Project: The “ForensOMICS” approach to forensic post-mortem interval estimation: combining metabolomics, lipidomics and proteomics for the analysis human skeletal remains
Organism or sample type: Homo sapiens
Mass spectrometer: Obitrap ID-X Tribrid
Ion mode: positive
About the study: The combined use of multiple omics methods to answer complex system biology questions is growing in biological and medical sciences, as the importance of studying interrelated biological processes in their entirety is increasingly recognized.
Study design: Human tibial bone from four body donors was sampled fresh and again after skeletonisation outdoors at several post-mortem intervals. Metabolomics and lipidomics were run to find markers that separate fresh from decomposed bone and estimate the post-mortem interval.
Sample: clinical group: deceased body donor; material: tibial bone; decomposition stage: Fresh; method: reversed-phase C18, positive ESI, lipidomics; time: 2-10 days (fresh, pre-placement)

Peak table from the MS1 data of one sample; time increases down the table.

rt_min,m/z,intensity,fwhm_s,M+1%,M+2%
11.76,891.7055,6.6e5,5,79,-
11.77,527.4040,1.3e6,26,-,-
11.77,513.3888,5.4e5,24,-,-
11.78,979.8389,6.7e5,6,-,-
11.78,917.7203,5.7e5,5,-,-
11.79,549.4176,1.5e6,29,-,-
11.79,571.9324,1.3e6,63,44,-
11.79,535.4019,9.8e5,7,-,-
11.79,527.9062,6.3e5,34,-,-
11.79,708.5140,5.7e5,20,-,-
11.82,863.7118,1.4e6,6,60,18
11.82,419.3176,5.3e5,47,31,-
11.83,912.8043,2.2e6,6,56,15
11.86,976.8347,7.7e5,5,73,-
11.87,792.7100,3.2e6,2,-,-
11.87,892.7989,1.6e6,2,51,-
11.87,919.8178,9.8e5,2,-,-
11.88,948.8036,2.0e6,5,66,-
11.89,927.7432,8.8e5,4,67,28
11.89,939.7855,7.0e5,7,-,-
11.93,799.6805,3.3e6,4,60,-
11.93,862.7858,1.7e6,6,86,-
11.93,894.8135,1.4e6,3,75,-
11.93,756.0350,1.3e6,2,-,-
11.93,948.8601,1.2e6,12,63,41
11.93,521.4585,1.0e6,5,-,-
11.93,858.1027,9.6e5,2,-,-
11.93,549.4894,9.6e5,6,-,-
11.93,891.8134,8.5e5,4,-,-
11.93,836.7703,8.4e5,5,62,-
11.93,841.6700,8.1e5,5,50,39
11.93,993.7508,7.0e5,4,-,-
11.93,776.5751,7.0e5,2,-,-
11.93,890.7814,6.9e5,3,-,-
11.93,920.6932,6.9e5,1,-,-
11.93,923.6385,6.8e5,1,-,-
11.93,866.1003,6.7e5,1,-,-
11.93,557.9165,6.4e5,27,-,-
11.93,452.3236,6.0e5,12,-,-
11.93,1037.7786,5.8e5,1,-,-
